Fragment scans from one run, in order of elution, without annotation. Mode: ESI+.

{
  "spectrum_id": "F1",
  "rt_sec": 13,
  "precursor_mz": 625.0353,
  "mz": [623.0323, 622.0289, 558.0182, 541.0076, 540.0050, 477.9902, 393.9704],
  "RelativeIntensity": [325, 1000, 50, 40, 134, 55, 45]
}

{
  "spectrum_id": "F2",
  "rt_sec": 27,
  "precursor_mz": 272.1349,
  "mz": [255.1353, 229.1311, 225.1242, 213.1051, 212.1031, 186.1191, 166.0964, 141.1018, 140.1225, 123.0878, 123.0527, 120.0805, 115.0754, 110.0339, 106.0646, 98.0355, 97.0611, 96.0802],
  "RelativeIntensity": [178, 116, 175, 106, 559, 91, 1000, 138, 111, 149, 111, 337, 93, 349, 95, 141, 112, 203]
}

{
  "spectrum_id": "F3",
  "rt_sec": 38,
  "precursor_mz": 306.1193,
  "mz": [289.1161, 246.0855, 200.0808, 184.0555, 183.0555, 175.0842, 171.0532, 159.0932, 158.0783, 157.0749, 142.0625, 132.0806, 131.0466, 130.0635, 120.0804, 118.0653, 103.0532, 91.0535],
  "RelativeIntensity": [200, 430, 587, 150, 179, 148, 233, 445, 166, 1000, 249, 201, 140, 547, 196, 170, 357, 284]
}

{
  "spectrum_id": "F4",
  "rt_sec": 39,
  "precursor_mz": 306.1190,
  "mz": [246.0847, 203.0807, 200.0809, 185.0741, 184.0669, 183.0562, 171.0566, 170.0586, 159.0911, 158.0823, 157.0744, 142.0640, 132.0801, 131.0477, 130.0652, 107.0511, 103.0546, 91.0553],
  "RelativeIntensity": [215, 206, 1000, 181, 188, 196, 204, 158, 465, 199, 669, 163, 491, 146, 488, 250, 333, 256]
}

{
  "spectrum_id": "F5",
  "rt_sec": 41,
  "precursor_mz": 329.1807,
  "mz": [270.1442, 213.0580, 199.1434, 187.1229, 186.1240, 185.0927, 182.0944, 169.0969, 149.0613, 141.1025, 136.1137, 127.0864, 124.0769, 116.0702, 114.0545, 110.0722, 98.0942, 96.0768],
  "RelativeIntensity": [103, 113, 133, 122, 1000, 142, 166, 464, 514, 610, 118, 323, 188, 236, 129, 224, 132, 111]
}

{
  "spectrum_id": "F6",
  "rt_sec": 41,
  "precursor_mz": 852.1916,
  "mz": [623.0290, 622.0299, 232.1729, 231.1696, 230.1569, 229.1539, 86.0964],
  "RelativeIntensity": [62, 413, 92, 745, 126, 1000, 103]
}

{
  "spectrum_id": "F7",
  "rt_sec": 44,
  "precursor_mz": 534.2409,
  "mz": [344.1401, 306.1296, 288.1218, 267.1024, 242.1100, 230.1205, 229.1148, 227.0805, 217.0833, 202.1274, 201.1226, 191.1039, 189.0845, 173.0940, 156.1000, 144.0646, 129.0631, 86.0983],
  "RelativeIntensity": [56, 63, 120, 45, 57, 71, 89, 45, 193, 116, 1000, 80, 163, 51, 109, 179, 44, 68]
}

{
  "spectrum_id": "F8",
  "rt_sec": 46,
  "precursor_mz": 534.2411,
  "mz": [516.2371, 344.1394, 288.1187, 233.0762, 229.1505, 229.1158, 217.0746, 211.1073, 201.1240, 201.0837, 199.0589, 191.1014, 189.0856, 187.0763, 183.1153, 156.0996, 144.0631, 128.0694],
  "RelativeIntensity": [81, 53, 174, 52, 54, 340, 116, 63, 1000, 110, 49, 171, 70, 93, 59, 156, 102, 61]
}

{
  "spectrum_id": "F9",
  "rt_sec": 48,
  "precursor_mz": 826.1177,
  "mz": [623.0322, 622.0286, 205.0975, 188.0701],
  "RelativeIntensity": [145, 1000, 82, 305]
}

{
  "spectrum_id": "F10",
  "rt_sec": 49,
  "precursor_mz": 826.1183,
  "mz": [623.0316, 622.0284, 205.0962, 188.0699],
  "RelativeIntensity": [128, 1000, 86, 311]
}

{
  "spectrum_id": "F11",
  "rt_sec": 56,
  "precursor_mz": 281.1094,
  "mz": [267.9218, 225.0164, 219.0542, 200.0760, 175.0868, 163.0451, 162.0403, 150.1279, 144.0813, 136.0615, 132.0792, 122.0836, 121.0816, 120.0800, 119.0361, 107.0471, 103.0541, 91.0532],
  "RelativeIntensity": [94, 88, 91, 141, 89, 88, 485, 97, 94, 860, 82, 95, 150, 1000, 147, 95, 93, 83]
}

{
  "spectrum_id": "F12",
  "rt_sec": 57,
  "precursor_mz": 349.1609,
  "mz": [329.2125, 232.1730, 223.1071, 213.1190, 188.0938, 187.0769, 186.0760, 184.0972, 170.0626, 168.0699, 166.0630, 158.0605, 150.0565, 146.0620, 144.0807, 136.0849, 118.0679, 99.0481],
  "RelativeIntensity": [129, 104, 142, 137, 544, 288, 1000, 106, 149, 136, 123, 107, 109, 125, 114, 149, 112, 141]
}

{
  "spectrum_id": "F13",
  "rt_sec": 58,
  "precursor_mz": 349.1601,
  "mz": [313.1277, 239.1350, 214.0744, 200.1437, 198.1180, 188.0891, 186.0762, 185.0533, 168.0649, 150.0798, 150.0506, 146.0587, 144.0794, 142.0903, 126.0553, 119.0884, 110.0593, 100.0777],
  "RelativeIntensity": [92, 99, 186, 96, 85, 568, 1000, 99, 99, 94, 85, 94, 92, 91, 94, 132, 88, 99]
}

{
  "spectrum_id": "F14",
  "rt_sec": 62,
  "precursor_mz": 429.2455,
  "mz": [429.2440, 412.2184, 370.1984, 356.1853, 338.1703, 317.1730, 316.1601, 282.1241, 243.1049, 225.0863, 224.0991, 211.1086, 209.1271, 207.0751, 197.0898, 195.0450, 112.0858, 110.0694],
  "RelativeIntensity": [1000, 284, 114, 115, 157, 150, 457, 117, 113, 260, 125, 116, 217, 186, 564, 110, 244, 139]
}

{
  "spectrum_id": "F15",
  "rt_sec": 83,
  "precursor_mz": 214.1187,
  "mz": [189.0913, 188.0715, 173.9791, 171.0910, 170.1524, 170.0576, 169.0812, 155.1153, 155.0620, 144.0794, 143.0721, 130.0630, 128.0470, 117.0537, 115.0514, 114.0693, 113.0716, 108.0740],
  "RelativeIntensity": [46, 70, 60, 45, 66, 49, 91, 141, 49, 1000, 215, 46, 49, 57, 58, 57, 56, 47]
}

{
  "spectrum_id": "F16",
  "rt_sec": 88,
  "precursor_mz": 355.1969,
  "mz": [295.1292, 264.1119, 215.1421, 212.1386, 201.0622, 198.1109, 195.1104, 165.9864, 165.0750, 152.0700, 146.0948, 141.1024, 141.0690, 132.0442, 116.0742, 114.0700, 114.0548, 113.0705],
  "RelativeIntensity": [152, 87, 87, 421, 101, 110, 318, 77, 91, 534, 90, 135, 93, 166, 323, 138, 129, 1000]
}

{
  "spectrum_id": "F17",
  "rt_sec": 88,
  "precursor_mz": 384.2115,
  "mz": [384.2104, 340.2163, 339.2010, 338.2057, 320.1902, 301.0956, 294.1467, 287.1599, 224.1601, 224.1265, 223.1567, 221.0921, 201.0737, 173.0894, 156.0793, 156.0518, 146.0609, 110.0705],
  "RelativeIntensity": [1000, 123, 145, 699, 160, 86, 130, 125, 152, 126, 264, 80, 81, 129, 294, 90, 102, 442]
}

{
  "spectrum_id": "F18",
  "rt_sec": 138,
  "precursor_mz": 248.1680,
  "mz": [232.0866, 217.0802, 201.9424, 190.9603, 166.1158, 162.0799, 156.0770, 135.0565, 120.0794, 111.0733, 111.0560, 110.0710, 110.0234, 103.0573, 95.0269, 93.0427, 86.0992, 83.0597],
  "RelativeIntensity": [67, 63, 63, 71, 69, 63, 451, 80, 64, 142, 98, 1000, 62, 69, 84, 73, 193, 59]
}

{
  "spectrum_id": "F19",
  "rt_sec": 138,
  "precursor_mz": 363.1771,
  "mz": [361.1754, 345.1574, 327.1487, 214.0653, 213.1226, 196.0647, 188.0953, 187.0794, 187.0550, 186.0769, 159.0777, 158.0860, 150.0561, 142.0534, 124.0446, 120.0785, 100.0765, 98.0583],
  "RelativeIntensity": [727, 202, 102, 189, 183, 109, 226, 342, 97, 1000, 97, 115, 115, 104, 97, 192, 167, 163]
}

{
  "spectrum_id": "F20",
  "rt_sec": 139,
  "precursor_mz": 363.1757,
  "mz": [361.1739, 345.1611, 299.1598, 239.0796, 227.1344, 214.0726, 208.0702, 188.0907, 187.0792, 186.0757, 170.0792, 168.0633, 158.0774, 152.1050, 152.0694, 142.0855, 142.0573, 124.0737],
  "RelativeIntensity": [417, 105, 152, 76, 95, 229, 74, 552, 82, 1000, 134, 209, 114, 87, 91, 101, 80, 130]
}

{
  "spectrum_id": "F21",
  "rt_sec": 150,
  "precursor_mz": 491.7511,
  "mz": [452.2277, 342.1765, 259.0910, 255.1450, 242.1490, 240.1315, 232.1049, 231.0962, 215.1377, 213.0845, 209.0943, 195.1111, 195.0750, 173.1290, 167.0843, 131.1186, 110.0717, 102.0582],
  "RelativeIntensity": [140, 188, 606, 290, 122, 184, 165, 1000, 221, 299, 124, 118, 323, 149, 130, 117, 272, 124]
}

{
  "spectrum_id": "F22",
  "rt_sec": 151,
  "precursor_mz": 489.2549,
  "mz": [301.0678, 276.1554, 260.0943, 259.0938, 258.1091, 241.0854, 232.1090, 231.1713, 231.0972, 215.1349, 213.0876, 197.1238, 196.0722, 130.0490, 129.1007, 129.0673, 102.0576, 86.0972],
  "RelativeIntensity": [250, 166, 212, 514, 259, 255, 177, 233, 1000, 185, 444, 177, 140, 210, 154, 327, 245, 239]
}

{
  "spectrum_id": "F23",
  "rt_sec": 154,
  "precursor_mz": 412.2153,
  "mz": [295.1040, 284.0916, 269.1126, 256.0933, 249.1582, 245.1690, 244.1644, 244.1248, 223.1047, 208.0272, 193.0606, 187.1074, 181.0564, 174.0879, 147.1130, 138.0878, 137.0737, 136.0743],
  "RelativeIntensity": [117, 170, 191, 113, 113, 121, 199, 154, 122, 131, 157, 426, 133, 118, 303, 113, 173, 1000]
}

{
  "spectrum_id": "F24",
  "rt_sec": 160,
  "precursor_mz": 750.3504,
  "mz": [750.3593, 633.2711, 521.1874, 520.1874, 502.1765, 492.2020, 484.1696, 391.1473, 373.1353, 355.1219, 346.1221, 328.1156, 259.0936, 244.0935, 243.1344, 217.0804, 215.1379, 199.0688],
  "RelativeIntensity": [233, 598, 293, 1000, 475, 229, 300, 432, 454, 238, 823, 271, 334, 625, 254, 565, 325, 261]
}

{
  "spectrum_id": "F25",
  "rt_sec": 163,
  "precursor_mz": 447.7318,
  "mz": [350.1652, 286.1531, 279.0954, 253.1144, 215.1382, 197.1277, 187.1432, 159.0906, 157.1302, 147.1118, 141.1014, 137.0782, 136.0762, 130.0877, 120.0804, 102.0566, 86.0991, 84.0823],
  "RelativeIntensity": [391, 222, 239, 292, 611, 168, 191, 318, 174, 310, 157, 227, 1000, 172, 211, 147, 181, 211]
}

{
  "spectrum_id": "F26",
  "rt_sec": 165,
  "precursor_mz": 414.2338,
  "mz": [368.2177, 357.2466, 270.1389, 267.1172, 260.1934, 229.0905, 225.1209, 222.0949, 215.1364, 211.1442, 197.1271, 183.1469, 173.0911, 172.0714, 147.1136, 146.0578, 136.0751, 110.0712],
  "RelativeIntensity": [256, 247, 223, 345, 208, 475, 324, 340, 399, 213, 540, 440, 274, 201, 398, 236, 1000, 323]
}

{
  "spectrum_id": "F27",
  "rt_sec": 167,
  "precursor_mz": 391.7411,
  "mz": [295.1362, 279.0966, 278.1116, 244.1656, 226.1531, 216.0871, 212.1024, 199.1061, 195.0738, 183.1129, 181.0979, 171.1119, 155.1182, 147.1146, 141.1017, 130.0862, 129.1027, 86.0956],
  "RelativeIntensity": [241, 189, 184, 1000, 145, 217, 251, 209, 276, 218, 510, 191, 170, 255, 202, 139, 241, 177]
}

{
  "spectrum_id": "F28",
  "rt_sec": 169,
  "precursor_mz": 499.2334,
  "mz": [499.2329, 483.2099, 482.2062, 465.1794, 337.1550, 335.1579, 334.1556, 318.1342, 317.1277, 305.1269, 299.1169, 291.1130, 189.1009, 174.0791, 160.0746, 158.0590, 146.0590, 120.0787],
  "RelativeIntensity": [73, 103, 397, 84, 108, 104, 402, 273, 1000, 189, 214, 104, 158, 96, 72, 115, 267, 69]
}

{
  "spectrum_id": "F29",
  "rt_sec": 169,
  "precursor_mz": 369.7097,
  "mz": [325.2329, 324.2290, 273.1428, 263.1431, 223.1062, 211.1819, 175.1216, 173.1295, 156.0746, 155.1176, 147.1056, 136.0755, 120.0814, 116.0682, 112.1125, 112.0379, 110.0709, 98.0961],
  "RelativeIntensity": [130, 471, 215, 78, 243, 511, 115, 179, 216, 79, 76, 179, 110, 192, 1000, 91, 775, 479]
}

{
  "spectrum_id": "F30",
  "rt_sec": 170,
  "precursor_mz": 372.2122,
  "mz": [370.2335, 325.2321, 324.2292, 273.1458, 251.1079, 217.0787, 214.1547, 212.1797, 211.1796, 197.1307, 196.1442, 183.1862, 169.1334, 156.0758, 112.1119, 110.0714, 98.0973, 93.0465],
  "RelativeIntensity": [367, 91, 159, 247, 62, 94, 80, 84, 369, 166, 392, 70, 80, 231, 1000, 424, 567, 67]
}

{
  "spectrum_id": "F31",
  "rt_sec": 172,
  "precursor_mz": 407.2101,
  "mz": [404.1566, 403.1642, 294.1812, 293.1130, 274.1178, 265.1189, 247.1097, 246.1224, 202.0855, 201.1224, 183.1114, 147.1113, 136.0749, 130.0855, 129.1006, 120.0799, 84.0812, 84.0444],
  "RelativeIntensity": [101, 281, 432, 102, 331, 94, 568, 589, 318, 288, 125, 497, 1000, 385, 188, 642, 107, 122]
}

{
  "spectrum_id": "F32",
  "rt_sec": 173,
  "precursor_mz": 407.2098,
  "mz": [403.1646, 338.2064, 294.1796, 274.1159, 265.1213, 248.1102, 247.1081, 246.1222, 203.0877, 202.0854, 201.1229, 183.1132, 147.1128, 136.0756, 129.1022, 120.0804, 110.0705, 84.0827],
  "RelativeIntensity": [220, 119, 295, 323, 120, 115, 461, 597, 142, 219, 238, 264, 346, 1000, 235, 781, 118, 206]
}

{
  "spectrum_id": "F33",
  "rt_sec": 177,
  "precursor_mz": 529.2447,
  "mz": [513.2249, 512.2221, 367.1635, 334.1557, 318.1310, 317.1267, 305.1288, 299.1167, 289.1317, 268.1290, 226.1166, 215.0511, 173.0898, 173.0674, 172.0742, 146.0601, 136.0790, 130.0614],
  "RelativeIntensity": [221, 425, 175, 526, 131, 1000, 255, 238, 185, 127, 120, 192, 120, 163, 140, 334, 196, 119]
}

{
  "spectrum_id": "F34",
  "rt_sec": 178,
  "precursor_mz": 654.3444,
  "mz": [416.2208, 415.2181, 397.2071, 318.1654, 302.1349, 285.1251, 284.1231, 261.1436, 256.1282, 243.1340, 240.1343, 213.1414, 212.1383, 187.0716, 155.0810, 141.0655],
  "RelativeIntensity": [184, 1000, 65, 83, 62, 50, 481, 62, 75, 126, 123, 41, 379, 85, 160, 60]
}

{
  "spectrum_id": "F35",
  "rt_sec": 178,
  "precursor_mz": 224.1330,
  "mz": [207.1490, 205.0877, 204.0898, 201.1375, 200.1279, 179.1548, 178.0884, 159.0912, 147.0896, 132.0792, 126.0907, 125.0832, 124.0763, 110.0613, 109.0749, 96.0706, 95.0612, 83.0726],
  "RelativeIntensity": [1000, 105, 268, 152, 111, 115, 205, 146, 212, 184, 115, 143, 115, 388, 157, 121, 368, 122]
}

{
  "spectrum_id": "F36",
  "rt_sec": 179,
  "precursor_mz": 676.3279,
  "mz": [676.3263, 634.2887, 564.2491, 563.2430, 559.2502, 547.2509, 545.2359, 536.2723, 520.2023, 517.2374, 437.2017, 434.2006, 358.1450, 324.1158],
  "RelativeIntensity": [1000, 13, 81, 335, 16, 14, 16, 17, 20, 37, 27, 32, 48, 16]
}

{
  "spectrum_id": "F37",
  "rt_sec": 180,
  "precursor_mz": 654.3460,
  "mz": [416.2206, 415.2180, 397.2043, 318.1642, 302.1354, 285.1277, 284.1234, 261.1447, 256.1266, 243.1330, 240.1345, 212.1388, 187.0699, 155.0813, 141.0655, 113.0698],
  "RelativeIntensity": [206, 1000, 72, 72, 68, 86, 440, 70, 80, 119, 115, 344, 88, 188, 55, 77]
}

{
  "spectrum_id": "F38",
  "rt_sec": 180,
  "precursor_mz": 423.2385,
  "mz": [402.1769, 401.1769, 384.1487, 342.1257, 329.1927, 312.1654, 286.1498, 241.1279, 236.1037, 227.1055, 213.1256, 207.1089, 187.1059, 183.1507, 155.0802, 130.0841, 120.0751, 102.0558],
  "RelativeIntensity": [123, 1000, 137, 46, 218, 126, 109, 155, 112, 57, 113, 45, 49, 43, 59, 45, 72, 102]
}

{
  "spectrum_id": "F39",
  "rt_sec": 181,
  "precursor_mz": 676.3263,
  "mz": [676.3253, 674.2352, 633.2844, 565.2433, 564.2453, 563.2454, 545.2263, 536.2686, 520.2010, 517.2368, 437.1972, 434.1974, 423.1927, 396.1893, 346.1249, 215.1346, 200.1398, 136.0693],
  "RelativeIntensity": [1000, 17, 47, 19, 71, 303, 17, 59, 22, 22, 22, 31, 16, 16, 16, 18, 19, 16]
}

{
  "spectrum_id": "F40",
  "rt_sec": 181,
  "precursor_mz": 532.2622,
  "mz": [356.1642, 299.1381, 291.1699, 240.1339, 230.1162, 229.1176, 213.1235, 202.1252, 201.1632, 201.1230, 190.1243, 183.1139, 173.1273, 173.0551, 159.0905, 156.1013, 147.1090, 143.1168],
  "RelativeIntensity": [77, 77, 78, 157, 127, 163, 131, 103, 94, 1000, 94, 91, 163, 78, 92, 99, 97, 100]
}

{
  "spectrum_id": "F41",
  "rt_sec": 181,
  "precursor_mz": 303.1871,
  "mz": [270.1934, 257.1806, 256.1905, 248.1766, 239.1687, 238.1791, 234.1797, 175.1176, 175.0888, 144.0803, 143.1152, 136.0753, 130.0633, 120.0798, 111.0730, 110.0720, 109.0626, 86.0945],
  "RelativeIntensity": [139, 220, 230, 165, 123, 163, 106, 161, 107, 110, 377, 233, 123, 375, 127, 1000, 130, 168]
}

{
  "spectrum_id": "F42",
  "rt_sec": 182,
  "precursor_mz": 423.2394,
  "mz": [401.1794, 329.1876, 266.1442, 247.1116, 246.1296, 241.1352, 233.1224, 232.1321, 232.1023, 226.1199, 213.1220, 187.0872, 170.0628, 167.0925, 155.0793, 136.0751, 120.0822, 110.0718],
  "RelativeIntensity": [1000, 200, 180, 181, 148, 159, 130, 171, 132, 136, 514, 160, 196, 260, 167, 328, 413, 416]
}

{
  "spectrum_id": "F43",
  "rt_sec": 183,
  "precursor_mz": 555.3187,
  "mz": [426.2334, 408.2228, 357.2488, 328.1617, 295.1385, 283.1403, 266.1185, 249.0859, 244.1658, 229.0930, 212.1033, 212.0661, 201.0973, 199.1067, 195.0373, 184.0712, 181.0971, 167.0443],
  "RelativeIntensity": [160, 274, 160, 200, 481, 218, 181, 155, 652, 1000, 272, 364, 245, 183, 190, 651, 280, 160]
}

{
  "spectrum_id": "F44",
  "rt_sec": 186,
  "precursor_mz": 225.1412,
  "mz": [205.0947, 204.0907, 200.1290, 199.1203, 193.0965, 187.1212, 180.1018, 172.0962, 159.0881, 147.0918, 146.0825, 134.0939, 130.0656, 125.0834, 124.0733, 122.0977, 110.0597, 108.0819],
  "RelativeIntensity": [887, 473, 345, 596, 324, 347, 621, 324, 326, 447, 523, 485, 471, 480, 589, 425, 1000, 563]
}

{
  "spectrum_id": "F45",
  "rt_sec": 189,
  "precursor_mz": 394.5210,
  "mz": [364.1609, 273.1313, 267.1063, 251.1233, 249.1012, 221.1033, 204.1172, 203.1183, 158.0969, 155.1170, 136.0752, 129.1019, 120.0793, 110.0951, 110.0709, 104.0546, 103.0563, 91.0560],
  "RelativeIntensity": [117, 126, 171, 93, 113, 118, 81, 558, 407, 219, 95, 89, 1000, 102, 390, 100, 84, 69]
}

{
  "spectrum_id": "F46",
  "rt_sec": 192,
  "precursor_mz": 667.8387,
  "mz": [622.0300, 592.3424, 445.2706, 317.2179, 284.1230, 276.1397, 259.1019, 249.1628, 215.1371, 213.1235, 202.0815, 197.1177, 174.0874, 167.0444, 147.1103, 136.0752, 130.0817, 120.0796],
  "RelativeIntensity": [537, 214, 173, 277, 158, 219, 428, 281, 211, 292, 1000, 203, 251, 187, 207, 428, 166, 260]
}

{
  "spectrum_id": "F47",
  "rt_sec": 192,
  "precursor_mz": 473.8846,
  "mz": [459.2232, 454.2388, 428.2696, 357.2228, 286.1500, 245.1092, 241.1295, 229.1547, 226.1234, 215.1379, 183.1110, 171.1092, 130.0846, 129.1044, 120.0804, 116.0664, 110.0732, 84.0806],
  "RelativeIntensity": [264, 282, 184, 281, 228, 181, 339, 317, 203, 208, 243, 178, 198, 196, 1000, 181, 220, 231]
}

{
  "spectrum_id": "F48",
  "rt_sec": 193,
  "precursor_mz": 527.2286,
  "mz": [435.2759, 359.1233, 334.1554, 318.1284, 317.1272, 305.1277, 267.1124, 219.1163, 215.1404, 211.1440, 189.1036, 178.0582, 177.0533, 175.1203, 145.0269, 136.0747, 129.1015, 120.0784],
  "RelativeIntensity": [233, 133, 377, 139, 394, 139, 139, 124, 128, 132, 130, 281, 1000, 306, 172, 269, 370, 303]
}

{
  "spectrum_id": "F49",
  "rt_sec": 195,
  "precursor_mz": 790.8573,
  "mz": [790.8598, 774.3954, 708.2493, 659.3665, 561.3138, 560.3024, 417.1617, 391.1602, 388.2522, 275.1680, 263.1027, 244.0916, 226.0807, 216.0949, 213.1244, 199.0694, 185.0538, 120.0819],
  "RelativeIntensity": [169, 295, 121, 194, 134, 235, 147, 296, 290, 183, 135, 1000, 286, 441, 129, 230, 143, 294]
}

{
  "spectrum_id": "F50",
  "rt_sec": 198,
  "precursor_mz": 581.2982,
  "mz": [565.3140, 386.2217, 385.2193, 368.1925, 340.6733, 313.2340, 296.1252, 283.1573, 265.1541, 231.1113, 225.1711, 207.1138, 200.1023, 187.0715, 121.0842, 120.0804, 112.0882, 101.0700],
  "RelativeIntensity": [70, 243, 1000, 172, 105, 133, 57, 132, 251, 95, 112, 60, 57, 75, 80, 816, 55, 73]
}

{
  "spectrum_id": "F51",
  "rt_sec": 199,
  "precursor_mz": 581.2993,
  "mz": [565.3050, 386.2219, 385.2194, 368.1939, 340.6694, 313.2322, 288.1513, 270.1433, 265.1569, 225.1713, 223.1061, 201.1221, 173.1269, 159.0767, 136.0756, 121.0843, 120.0803, 101.0712],
  "RelativeIntensity": [89, 224, 896, 175, 96, 118, 92, 110, 217, 153, 254, 128, 156, 87, 204, 115, 1000, 94]
}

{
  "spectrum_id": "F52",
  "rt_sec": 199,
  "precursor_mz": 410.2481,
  "mz": [366.2387, 321.2249, 298.1423, 246.1844, 227.1022, 212.1460, 211.1430, 201.0865, 199.1073, 191.1167, 183.1506, 173.0923, 157.0937, 147.1137, 129.1032, 120.0797, 110.0719, 86.0973],
  "RelativeIntensity": [347, 238, 532, 508, 896, 270, 748, 284, 1000, 244, 814, 236, 240, 319, 559, 407, 311, 352]
}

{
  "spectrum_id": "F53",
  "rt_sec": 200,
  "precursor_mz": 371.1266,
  "mz": [359.2103, 291.1845, 267.1069, 244.0970, 229.0753, 228.1142, 204.1170, 198.1167, 183.1070, 166.0865, 164.0719, 148.0776, 130.0482, 120.0782, 119.0768, 110.0724, 108.0915, 105.0332],
  "RelativeIntensity": [92, 87, 101, 104, 183, 102, 93, 89, 94, 1000, 95, 213, 117, 183, 85, 289, 85, 103]
}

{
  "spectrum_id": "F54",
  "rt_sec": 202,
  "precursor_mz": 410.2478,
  "mz": [408.2639, 390.1846, 295.1697, 278.1589, 277.1631, 251.1678, 249.1676, 207.0299, 165.0850, 164.0786, 162.0635, 137.0772, 136.0779, 120.0804, 119.0493, 110.0723, 95.0583, 91.0536],
  "RelativeIntensity": [128, 81, 93, 88, 202, 76, 248, 85, 176, 364, 95, 115, 1000, 303, 81, 187, 173, 84]
}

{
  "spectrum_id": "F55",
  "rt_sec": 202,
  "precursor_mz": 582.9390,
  "mz": [504.2781, 375.2339, 322.1768, 274.1841, 262.1186, 247.1427, 245.0934, 234.1230, 219.1490, 219.0777, 217.0985, 217.0621, 201.1218, 197.1173, 175.1183, 173.1279, 120.0806, 86.0964],
  "RelativeIntensity": [142, 230, 172, 165, 175, 257, 143, 224, 524, 163, 204, 178, 196, 308, 230, 525, 1000, 144]
}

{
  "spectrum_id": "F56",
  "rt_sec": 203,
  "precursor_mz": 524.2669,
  "mz": [284.1373, 256.1441, 231.0589, 227.1116, 203.0645, 185.0543, 184.1058, 183.1471, 183.1022, 182.0943, 159.0911, 136.0747, 130.0638, 125.0714, 110.0703],
  "RelativeIntensity": [47, 83, 138, 42, 163, 180, 147, 62, 1000, 149, 223, 52, 67, 58, 60]
}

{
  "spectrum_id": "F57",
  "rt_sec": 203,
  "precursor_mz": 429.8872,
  "mz": [375.1993, 294.1596, 273.1283, 261.1567, 217.0963, 216.1197, 207.1125, 199.1811, 195.0923, 173.1264, 167.0932, 162.0910, 159.0905, 147.1149, 130.0856, 120.0790, 110.0717, 84.0800],
  "RelativeIntensity": [138, 219, 220, 303, 135, 506, 271, 192, 182, 217, 149, 137, 290, 210, 210, 1000, 402, 220]
}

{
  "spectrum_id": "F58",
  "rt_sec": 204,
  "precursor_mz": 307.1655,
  "mz": [197.1159, 183.1055, 165.0730, 164.0696, 153.0406, 152.0716, 139.0944, 138.0917, 137.0791, 136.0749, 123.0673, 122.0598],
  "RelativeIntensity": [74, 81, 132, 860, 72, 67, 67, 441, 55, 1000, 52, 50]
}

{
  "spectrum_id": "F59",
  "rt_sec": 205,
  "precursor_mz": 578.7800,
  "mz": [399.1819, 351.2069, 314.1323, 311.1383, 304.1134, 297.1057, 286.1004, 283.1417, 255.0947, 237.1239, 218.1199, 217.1173, 217.0850, 201.1217, 159.0911, 136.0750, 121.0842, 120.0794],
  "RelativeIntensity": [97, 117, 114, 161, 196, 96, 214, 444, 156, 99, 103, 1000, 105, 283, 88, 427, 78, 473]
}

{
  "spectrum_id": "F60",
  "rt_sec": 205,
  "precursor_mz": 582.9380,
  "mz": [462.2270, 401.1671, 344.1453, 333.1858, 316.1414, 229.1188, 202.1265, 201.1229, 200.1410, 198.1224, 197.1180, 196.1112, 175.1174, 159.0921, 156.1014, 141.1012, 136.0746, 120.0800],
  "RelativeIntensity": [67, 90, 57, 101, 49, 160, 94, 678, 76, 127, 1000, 111, 62, 144, 104, 58, 57, 69]
}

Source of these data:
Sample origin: Mus musculus
MS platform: impact
Study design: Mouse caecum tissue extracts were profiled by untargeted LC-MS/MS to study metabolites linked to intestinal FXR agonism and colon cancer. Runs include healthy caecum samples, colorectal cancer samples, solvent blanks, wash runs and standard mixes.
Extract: methanol-water (1:1)
Material: caecum tissue
Method: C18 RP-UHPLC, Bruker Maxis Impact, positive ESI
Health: healthy
Project: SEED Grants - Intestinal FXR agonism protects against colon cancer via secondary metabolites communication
